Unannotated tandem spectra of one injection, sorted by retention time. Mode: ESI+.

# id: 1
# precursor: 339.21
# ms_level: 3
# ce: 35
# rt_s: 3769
#	m/e	abundance
1	161.1977	3
2	163.1121	4
3	167.2581	9
4	171.0673	3
5	207.2950	5
6	215.2762	4
7	245.4210	5
8	251.3914	3
9	263.3120	2
10	281.1959	4
11	283.2565	2
12	293.6709	8
13	301.4324	2
14	303.3246	6
15	321.2525	100
$$$$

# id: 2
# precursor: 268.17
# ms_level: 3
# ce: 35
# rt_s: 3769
#	m/e	abundance
1	212.1170	100
2	252.1946	7
$$$$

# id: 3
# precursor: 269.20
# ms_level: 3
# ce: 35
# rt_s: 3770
#	m/e	abundance
1	166.7482	3
2	212.1394	44
3	213.0956	100
4	252.1776	4
5	253.3015	4
$$$$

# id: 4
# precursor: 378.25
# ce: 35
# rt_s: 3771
#	m/e	abundance
1	148.8357	13
2	169.2068	10
3	174.8987	10
4	203.0965	12
5	263.9119	11
6	295.1574	10
7	304.9218	11
8	310.9452	15
9	321.3569	17
10	328.9943	38
11	333.1817	15
12	336.2100	11
13	342.3743	20
14	343.1309	28
15	347.3192	17
16	349.1423	14
17	360.2369	66
18	361.0983	100
$$$$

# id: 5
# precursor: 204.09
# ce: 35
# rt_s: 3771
#	m/e	abundance
1	84.0626	4
2	85.0655	3
3	95.9344	13
4	113.9687	59
5	125.9288	46
6	126.9018	9
7	138.0137	25
8	143.9686	96
9	145.0277	13
10	150.0385	7
11	156.0805	24
12	162.1517	4
13	167.9114	100
14	173.9581	2
15	186.0596	61
16	187.2132	5
$$$$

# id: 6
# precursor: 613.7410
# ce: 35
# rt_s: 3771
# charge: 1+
#	m/e	abundance
1	239.0569	84
2	465.3323	59
3	467.3047	62
4	523.3363	100
5	553.4203	78
6	554.6553	66
7	583.0079	77
8	595.6297	33
$$$$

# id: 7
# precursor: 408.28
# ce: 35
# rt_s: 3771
#	m/e	abundance
1	156.8854	21
2	226.7783	29
3	259.2617	28
4	287.1226	19
5	323.3440	80
6	337.3702	26
7	339.2072	18
8	342.2184	24
9	353.7386	20
10	356.9719	16
11	359.2311	100
12	363.3166	26
13	372.0987	18
14	372.8882	34
15	378.1112	33
16	389.9090	32
17	391.2911	57
18	399.2364	42
$$$$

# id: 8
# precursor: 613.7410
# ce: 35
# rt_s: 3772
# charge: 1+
#	m/e	abundance
1	386.1024	46
2	526.1099	100
3	527.3666	77
4	562.3402	28
5	571.1179	67
6	578.5603	71
7	582.5805	71
8	598.3011	86
$$$$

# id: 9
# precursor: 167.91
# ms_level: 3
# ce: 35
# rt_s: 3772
#	m/e	abundance
1	79.8563	3
2	108.0210	10
3	109.9638	100
4	125.9105	53
5	127.0097	19
6	137.8996	26
7	139.9038	11
8	149.9688	48
$$$$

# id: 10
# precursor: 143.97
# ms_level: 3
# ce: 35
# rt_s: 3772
#	m/e	abundance
1	84.1294	8
2	125.9773	100
$$$$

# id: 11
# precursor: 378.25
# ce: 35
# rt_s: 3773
#	m/e	abundance
1	106.9610	6
2	122.9721	18
3	131.0432	23
4	144.9502	11
5	169.0346	19
6	197.2187	7
7	279.0168	8
8	281.0843	9
9	288.7363	34
10	312.8363	14
11	320.9342	7
12	329.3030	9
13	337.0388	11
14	342.8574	100
15	348.2062	11
16	350.0405	9
17	360.0580	67
18	361.1485	48
$$$$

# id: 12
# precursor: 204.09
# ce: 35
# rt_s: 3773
#	m/e	abundance
1	113.9423	47
2	125.9692	42
3	126.9356	6
4	137.9940	22
5	143.9537	100
6	144.9621	3
7	149.8219	7
8	155.9133	15
9	162.0079	3
10	167.8835	76
11	186.0520	33
$$$$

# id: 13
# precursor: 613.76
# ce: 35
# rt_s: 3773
#	m/e	abundance
1	406.4989	13
2	430.1644	24
3	435.5231	41
4	443.1334	40
5	465.1452	22
6	567.1238	15
7	569.3535	37
8	572.8071	22
9	590.0918	71
10	595.7851	100
$$$$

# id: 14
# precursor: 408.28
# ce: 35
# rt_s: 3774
#	m/e	abundance
1	297.0696	73
2	323.3975	96
3	359.3615	100
4	363.2963	49
$$$$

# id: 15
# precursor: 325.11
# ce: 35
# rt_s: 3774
#	m/e	abundance
1	180.9761	2
2	212.1132	4
3	268.1475	100
4	269.2286	59
5	271.0908	5
6	288.9268	10
7	307.0726	17
$$$$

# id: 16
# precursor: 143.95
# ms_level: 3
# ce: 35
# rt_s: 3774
#	m/e	abundance
1	125.9836	100
$$$$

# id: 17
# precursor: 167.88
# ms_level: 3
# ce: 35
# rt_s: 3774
#	m/e	abundance
1	97.8204	35
2	108.1244	33
3	110.0904	17
4	126.0132	94
5	126.7418	26
6	138.0789	32
7	140.0224	20
8	150.0326	100
$$$$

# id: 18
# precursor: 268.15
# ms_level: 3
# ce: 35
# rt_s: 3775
#	m/e	abundance
1	212.0517	100
2	252.1904	5
$$$$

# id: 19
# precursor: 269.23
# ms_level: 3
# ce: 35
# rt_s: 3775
#	m/e	abundance
1	119.2150	5
2	196.7665	2
3	212.0333	74
4	213.1821	100
5	253.2672	9
$$$$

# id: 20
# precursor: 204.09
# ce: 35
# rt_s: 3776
#	m/e	abundance
1	84.0047	3
2	95.9064	16
3	113.9309	66
4	115.0464	3
5	125.9586	64
6	126.8879	4
7	138.0005	14
8	143.9785	100
9	145.0657	8
10	150.0215	12
11	155.9577	28
12	162.0131	7
13	162.8338	3
14	167.9812	100
15	173.9329	3
16	186.0930	57
17	187.1794	4
$$$$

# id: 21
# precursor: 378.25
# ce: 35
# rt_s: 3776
#	m/e	abundance
1	110.8635	16
2	148.9829	11
3	151.1606	11
4	156.8998	12
5	179.1915	17
6	190.2307	9
7	211.1243	8
8	216.9452	38
9	243.2419	13
10	288.9265	10
11	291.0163	13
12	311.2202	8
13	329.0435	18
14	332.9939	13
15	342.8075	40
16	354.9518	11
17	360.0920	100
18	360.9393	63
$$$$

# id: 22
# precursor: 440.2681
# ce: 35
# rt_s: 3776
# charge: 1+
#	m/e	abundance
1	132.9879	14
2	237.1514	6
3	253.0145	10
4	263.2354	12
5	267.1352	12
6	277.1678	15
7	350.9457	57
8	367.1170	100
9	370.0960	28
10	394.2058	13
11	398.3821	22
12	405.2102	12
13	421.8727	27
14	423.3432	17
$$$$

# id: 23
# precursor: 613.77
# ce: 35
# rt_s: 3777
#	m/e	abundance
1	309.0868	79
2	355.3033	43
3	387.2569	22
4	389.3730	31
5	413.0360	49
6	436.4724	79
7	459.4145	24
8	478.3770	26
9	532.6399	100
10	559.3063	56
11	570.3009	31
12	572.4571	94
13	595.0009	26
$$$$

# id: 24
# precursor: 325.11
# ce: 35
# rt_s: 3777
#	m/e	abundance
1	212.0605	3
2	268.1477	100
3	269.2423	41
4	270.9323	2
5	289.0004	6
6	307.2131	11
$$$$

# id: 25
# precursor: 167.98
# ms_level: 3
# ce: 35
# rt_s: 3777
#	m/e	abundance
1	107.8310	5
2	109.1188	22
3	110.0037	19
4	122.1819	15
5	124.7157	30
6	125.9673	100
7	127.0503	3
8	138.0917	18
9	140.1201	11
10	149.9441	30
$$$$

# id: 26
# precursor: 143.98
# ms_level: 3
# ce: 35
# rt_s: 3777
#	m/e	abundance
1	83.9855	3
2	125.9989	100
$$$$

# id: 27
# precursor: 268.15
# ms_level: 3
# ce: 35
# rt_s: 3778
#	m/e	abundance
1	212.0928	100
2	252.2161	4
$$$$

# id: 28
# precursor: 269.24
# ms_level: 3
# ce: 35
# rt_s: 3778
#	m/e	abundance
1	212.0022	25
2	213.1522	100
3	253.2055	7
$$$$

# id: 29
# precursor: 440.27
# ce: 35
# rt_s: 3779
#	m/e	abundance
1	146.8961	21
2	176.9742	14
3	181.0166	21
4	182.9453	43
5	235.9167	66
6	281.1288	16
7	317.1404	20
8	337.9034	33
9	367.4366	24
10	369.2255	17
11	380.4217	56
12	387.0003	100
13	398.0252	45
14	403.3965	11
15	404.2645	13
16	421.9604	32
17	423.0700	29
18	431.0102	14
$$$$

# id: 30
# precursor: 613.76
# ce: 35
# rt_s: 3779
#	m/e	abundance
1	324.2155	27
2	353.3931	25
3	405.4146	10
4	443.0923	30
5	451.1270	48
6	453.6671	35
7	457.2034	24
8	546.9053	26
9	557.5207	58
10	563.6375	49
11	579.3071	23
12	595.4430	100
$$$$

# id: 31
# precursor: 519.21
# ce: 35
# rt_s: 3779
#	m/e	abundance
1	167.1042	11
2	329.7678	9
3	352.1724	48
4	388.4028	10
5	405.0926	4
6	423.8660	8
7	428.8547	40
8	429.6784	5
9	477.5419	25
10	500.9018	100
11	501.9144	23
12	509.8580	86
$$$$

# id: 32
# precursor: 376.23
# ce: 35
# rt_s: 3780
#	m/e	abundance
1	166.9707	12
2	215.2464	12
3	238.8055	10
4	240.8234	11
5	253.0370	10
6	258.9624	13
7	277.0288	10
8	291.2440	13
9	309.2210	65
10	312.9037	15
11	323.1364	15
12	327.0597	71
13	334.9230	9
14	340.2915	46
15	340.9986	50
16	345.0783	26
17	358.2295	95
18	359.0255	100
$$$$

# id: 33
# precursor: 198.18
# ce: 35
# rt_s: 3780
#	m/e	abundance
1	69.0107	14
2	70.0415	7
3	80.9433	28
4	82.9751	34
5	92.9933	22
6	95.1090	27
7	96.9996	29
8	99.8816	31
9	113.9366	17
10	120.0805	15
11	120.9890	17
12	124.9354	12
13	128.1446	42
14	137.1303	14
15	144.9494	23
16	162.9347	11
17	180.0705	100
18	181.2344	8
$$$$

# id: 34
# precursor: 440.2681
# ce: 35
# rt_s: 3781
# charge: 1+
#	m/e	abundance
1	159.0183	10
2	180.7954	11
3	192.9544	12
4	198.8721	10
5	297.2503	65
6	299.1842	20
7	350.2784	34
8	353.0439	32
9	377.2599	23
10	381.4331	63
11	384.4698	27
12	394.1751	25
13	395.2447	42
14	405.0171	30
15	408.9187	12
16	421.6502	54
17	422.5147	61
18	430.6873	100
$$$$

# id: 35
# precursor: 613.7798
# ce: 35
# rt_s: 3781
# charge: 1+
#	m/e	abundance
1	263.2418	32
2	365.0607	36
3	370.6703	66
4	435.4958	18
5	455.0438	35
6	459.5200	22
7	469.3813	21
8	499.2914	61
9	550.5346	24
10	558.9608	100
11	565.6271	39
12	572.3299	44
13	580.2716	19
14	596.5574	86
$$$$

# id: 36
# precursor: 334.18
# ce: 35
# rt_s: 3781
#	m/e	abundance
1	155.0525	74
2	168.9725	59
3	170.8036	27
4	183.1651	15
5	203.9957	25
6	228.1489	25
7	239.0165	16
8	266.9802	15
9	268.7027	34
10	285.2004	64
11	288.7209	39
12	303.1165	20
13	307.0760	32
14	316.1512	82
15	317.2633	100
16	324.2995	67
17	325.8801	36
18	330.0945	36
$$$$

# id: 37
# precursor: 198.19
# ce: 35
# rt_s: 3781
#	m/e	abundance
1	68.9513	14
2	82.8810	87
3	84.9578	24
4	86.0799	10
5	93.0919	48
6	94.9097	29
7	96.9623	17
8	106.9936	18
9	111.1183	54
10	113.9097	46
11	121.1305	24
12	140.1451	10
13	156.0657	18
14	157.0632	9
15	170.9157	18
16	180.0063	100
17	180.8184	29
$$$$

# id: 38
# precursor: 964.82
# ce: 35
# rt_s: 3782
#	m/e	abundance
1	411.0518	10
2	824.6371	100
3	914.3941	9
4	915.3480	31
5	916.1265	11
6	919.5105	26
$$$$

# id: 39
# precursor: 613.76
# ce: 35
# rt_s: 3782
#	m/e	abundance
1	247.1373	42
2	252.9884	29
3	395.3102	26
4	398.8458	94
5	482.8481	47
6	514.0688	100
7	567.0278	96
8	577.3858	56
9	595.5738	21
$$$$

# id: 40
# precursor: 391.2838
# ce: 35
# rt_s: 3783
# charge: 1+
#	m/e	abundance
1	122.9520	42
2	144.9539	33
3	148.8887	55
4	149.9430	95
5	166.9403	42
6	167.9109	75
7	197.1504	31
8	217.0525	42
9	260.9639	82
10	261.8811	33
11	279.0134	76
12	279.9678	100
13	333.2354	45
14	343.2776	91
15	351.2617	40
16	357.0675	63
17	374.4323	84
18	375.3246	39
$$$$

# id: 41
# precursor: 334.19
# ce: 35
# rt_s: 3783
#	m/e	abundance
1	109.0455	10
2	141.0150	20
3	149.1116	24
4	153.1734	13
5	163.1948	11
6	169.0689	29
7	183.0838	14
8	184.9879	17
9	203.9904	14
10	247.8216	12
11	263.0684	27
12	271.1367	17
13	274.3262	15
14	283.9265	10
15	285.2068	100
16	303.1866	9
17	316.3589	97
18	316.9951	90
$$$$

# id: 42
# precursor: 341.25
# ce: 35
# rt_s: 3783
#	m/e	abundance
1	133.1265	3
2	183.0968	3
3	217.1325	4
4	235.1202	2
5	247.0381	7
6	281.2594	2
7	299.1757	3
8	305.1563	6
9	323.2508	100
$$$$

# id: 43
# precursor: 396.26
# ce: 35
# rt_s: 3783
#	m/e	abundance
1	124.8647	34
2	196.1855	22
3	226.7804	38
4	302.1183	45
5	318.2890	38
6	355.6706	100
7	364.1163	99
8	368.3055	21
9	378.1226	68
10	378.8660	45
$$$$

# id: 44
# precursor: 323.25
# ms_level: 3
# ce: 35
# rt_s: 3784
#	m/e	abundance
1	135.0511	80
2	143.1418	44
3	150.8189	21
4	163.1774	73
5	172.0275	33
6	177.2878	82
7	185.4763	21
8	209.1996	50
9	221.3065	14
10	247.1795	100
11	281.3766	70
12	295.3513	30
13	305.2390	32
14	307.3021	70
$$$$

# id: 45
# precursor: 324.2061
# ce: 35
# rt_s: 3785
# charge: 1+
#	m/e	abundance
1	212.1144	4
2	268.2438	100
$$$$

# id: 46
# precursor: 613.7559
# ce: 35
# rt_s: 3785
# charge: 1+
#	m/e	abundance
1	337.3045	23
2	397.1993	62
3	415.1658	27
4	459.4510	98
5	585.8033	23
6	590.8754	100
$$$$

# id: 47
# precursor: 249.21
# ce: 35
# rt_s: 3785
#	m/e	abundance
1	100.9360	5
2	115.0809	30
3	116.8783	13
4	124.9835	3
5	133.0067	3
6	162.9817	2
7	172.8786	100
8	175.2095	8
9	184.8660	5
10	203.1183	8
11	205.2438	6
12	213.0334	3
13	219.0621	3
14	220.9268	9
15	230.1803	10
16	231.0063	28
$$$$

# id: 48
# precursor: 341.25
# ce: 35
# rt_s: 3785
#	m/e	abundance
1	143.0032	3
2	178.1180	2
3	190.9929	3
4	204.9569	4
5	211.0099	6
6	217.1364	2
7	247.2104	4
8	281.3255	3
9	297.2065	4
10	299.1216	3
11	305.0053	7
12	322.7031	8
13	323.3693	100
$$$$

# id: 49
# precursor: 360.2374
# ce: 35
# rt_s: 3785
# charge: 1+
#	m/e	abundance
1	136.8457	17
2	162.8499	16
3	195.2354	16
4	215.1053	21
5	221.1695	26
6	237.0966	20
7	269.2343	20
8	275.1515	32
9	289.1613	20
10	293.1553	25
11	302.2976	16
12	311.0189	63
13	324.7422	87
14	325.3883	21
15	329.0265	20
16	341.4086	17
17	342.1932	100
18	342.8976	56
$$$$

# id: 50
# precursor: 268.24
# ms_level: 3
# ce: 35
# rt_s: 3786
#	m/e	abundance
1	212.0581	100
2	252.1114	5
$$$$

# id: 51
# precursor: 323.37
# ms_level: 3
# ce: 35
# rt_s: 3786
#	m/e	abundance
1	117.8739	13
2	135.1391	30
3	147.1289	19
4	149.2801	14
5	152.9029	25
6	156.7672	44
7	163.1570	7
8	167.3886	31
9	169.2444	19
10	182.7186	17
11	188.9469	16
12	190.9998	12
13	194.9043	9
14	223.0229	9
15	241.0996	20
16	251.1917	5
17	305.2654	100
18	314.7541	16
$$$$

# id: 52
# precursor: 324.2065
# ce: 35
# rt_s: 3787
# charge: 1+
#	m/e	abundance
1	211.9780	2
2	268.1524	100
$$$$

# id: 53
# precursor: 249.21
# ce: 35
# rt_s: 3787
#	m/e	abundance
1	114.8876	23
2	116.9395	11
3	172.9619	100
4	174.8901	9
5	193.1255	6
6	203.1181	10
7	207.2390	5
8	231.0526	20
9	231.8460	2
$$$$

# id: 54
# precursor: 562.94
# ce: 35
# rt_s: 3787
#	m/e	abundance
1	190.8828	100
2	211.0624	9
3	297.2968	35
4	309.2942	7
5	374.3527	33
6	383.1747	14
7	395.3148	18
8	407.4667	66
9	463.5270	48
10	492.1036	18
11	503.9516	15
12	517.3865	26
13	519.3150	14
14	527.1803	31
15	545.3547	12
16	549.3055	51
$$$$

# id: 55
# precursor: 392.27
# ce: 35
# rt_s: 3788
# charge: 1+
#	m/e	abundance
1	150.1575	22
2	169.0085	34
3	309.2902	81
4	341.1529	21
5	374.1595	100
6	379.7358	19
7	383.2523	40
$$$$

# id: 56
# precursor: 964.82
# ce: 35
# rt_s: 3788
#	m/e	abundance
1	461.8077	36
2	812.4472	74
3	882.2440	23
4	904.4150	24
5	920.8786	72
6	946.2270	30
7	948.9161	100
$$$$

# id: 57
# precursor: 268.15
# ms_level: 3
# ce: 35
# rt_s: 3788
#	m/e	abundance
1	212.1431	100
2	252.0502	7
$$$$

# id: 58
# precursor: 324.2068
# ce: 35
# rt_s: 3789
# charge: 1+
#	m/e	abundance
1	212.1964	3
2	268.2192	100
$$$$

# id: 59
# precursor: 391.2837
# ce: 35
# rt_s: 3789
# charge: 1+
#	m/e	abundance
1	137.1192	16
2	149.0805	100
3	154.9380	16
4	164.8359	16
5	179.0647	13
6	187.1207	11
7	255.1347	16
8	260.1105	24
9	279.0157	81
10	279.7968	21
11	286.3226	15
12	310.2293	17
13	346.1102	12
14	357.0268	18
15	360.9453	36
16	374.1727	35
17	375.0636	70
18	375.7247	19
$$$$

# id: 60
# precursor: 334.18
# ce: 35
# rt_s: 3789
#	m/e	abundance
1	149.0670	49
2	155.0200	32
3	169.0014	46
4	171.0298	24
5	185.0627	100
6	201.1201	24
7	204.0223	21
8	224.9861	24
9	242.9577	33
10	244.9806	26
11	255.2622	25
12	267.0724	57
13	285.0661	78
14	299.0948	41
15	303.2361	33
16	306.8120	30
17	316.1636	51
18	317.0189	90
$$$$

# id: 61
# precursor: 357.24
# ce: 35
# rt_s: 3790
#	m/e	abundance
1	213.1685	3
2	245.2393	2
3	263.2939	3
4	267.1793	2
5	321.2122	11
6	339.1969	100
$$$$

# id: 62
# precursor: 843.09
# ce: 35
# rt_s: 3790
#	m/e	abundance
1	471.0733	100
2	697.6538	83
3	806.7445	40
$$$$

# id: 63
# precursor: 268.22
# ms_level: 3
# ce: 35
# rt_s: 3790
#	m/e	abundance
1	212.0315	100
2	252.1823	6
$$$$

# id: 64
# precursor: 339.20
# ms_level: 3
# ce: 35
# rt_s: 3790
#	m/e	abundance
1	118.9795	3
2	145.1692	3
3	146.9311	4
4	149.1964	9
5	159.0538	8
6	161.0756	5
7	162.6582	3
8	193.0294	4
9	194.9947	5
10	225.2076	3
11	241.0693	8
12	245.0250	6
13	271.3123	3
14	283.4892	4
15	285.3558	7
16	303.3946	16
17	311.3457	9
18	321.3350	100
$$$$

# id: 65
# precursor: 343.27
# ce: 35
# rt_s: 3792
#	m/e	abundance
1	251.2014	3
2	307.1325	5
3	308.1625	2
4	314.9792	2
5	325.3009	100
$$$$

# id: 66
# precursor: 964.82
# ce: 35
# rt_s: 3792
#	m/e	abundance
1	422.2158	61
2	455.8204	27
3	834.7058	32
4	911.7884	100
$$$$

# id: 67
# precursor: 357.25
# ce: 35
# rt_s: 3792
#	m/e	abundance
1	283.1848	3
2	308.2757	4
3	310.8953	5
4	321.2689	8
5	339.2612	100
$$$$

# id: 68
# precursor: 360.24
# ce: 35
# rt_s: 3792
#	m/e	abundance
1	130.9720	8
2	181.0099	10
3	203.0142	10
4	212.9443	13
5	233.1689	10
6	243.0883	10
7	251.3060	9
8	253.2153	15
9	255.2327	10
10	271.2559	9
11	289.0624	38
12	311.0596	37
13	319.0063	14
14	325.3645	22
15	329.1912	57
16	342.2622	100
17	342.9666	45
18	350.9478	9
$$$$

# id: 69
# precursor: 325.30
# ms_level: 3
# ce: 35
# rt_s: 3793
#	m/e	abundance
1	108.8258	4
2	154.9008	7
3	169.1247	6
4	171.1454	6
5	181.0511	13
6	183.1787	4
7	195.1558	4
8	197.1108	26
9	213.2634	4
10	225.2449	21
11	231.5601	5
12	247.2778	13
13	257.4328	4
14	279.3003	8
15	281.0107	6
16	283.1816	14
17	289.4724	8
18	307.3253	100
$$$$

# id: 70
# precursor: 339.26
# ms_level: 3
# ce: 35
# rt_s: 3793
#	m/e	abundance
1	120.9916	5
2	163.0901	3
3	175.1463	4
4	177.4485	4
5	206.9109	3
6	229.1041	2
7	231.1515	3
8	241.1172	2
9	245.4088	5
10	267.3036	4
11	303.2055	11
12	321.2972	100
$$$$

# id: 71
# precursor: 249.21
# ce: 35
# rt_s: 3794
#	m/e	abundance
1	116.9048	5
2	159.9493	5
3	172.9733	100
4	175.1208	3
5	202.9489	4
6	221.0440	3
7	231.0343	30
$$$$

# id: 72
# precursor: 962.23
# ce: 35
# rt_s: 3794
#	m/e	abundance
1	433.4573	71
2	900.3760	100
$$$$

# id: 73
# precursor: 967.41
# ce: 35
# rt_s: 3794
#	m/e	abundance
1	576.3862	27
2	612.5295	51
3	868.7921	100
4	930.7578	22
5	931.7843	45
$$$$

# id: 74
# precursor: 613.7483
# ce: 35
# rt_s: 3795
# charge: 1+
#	m/e	abundance
1	242.8431	65
2	266.0750	88
3	289.7150	100
4	433.0385	39
5	455.7028	40
6	515.4597	58
7	539.4048	74
8	555.4542	56
9	577.2457	86
10	578.2693	63
11	594.8981	63
$$$$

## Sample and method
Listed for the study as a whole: food metagenome, blank sample
Instrument: LTQ-FT (Thermo Fisher Scientific)
Sample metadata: organism: food metagenome; food: Lactic acid bacteria beverages
Study: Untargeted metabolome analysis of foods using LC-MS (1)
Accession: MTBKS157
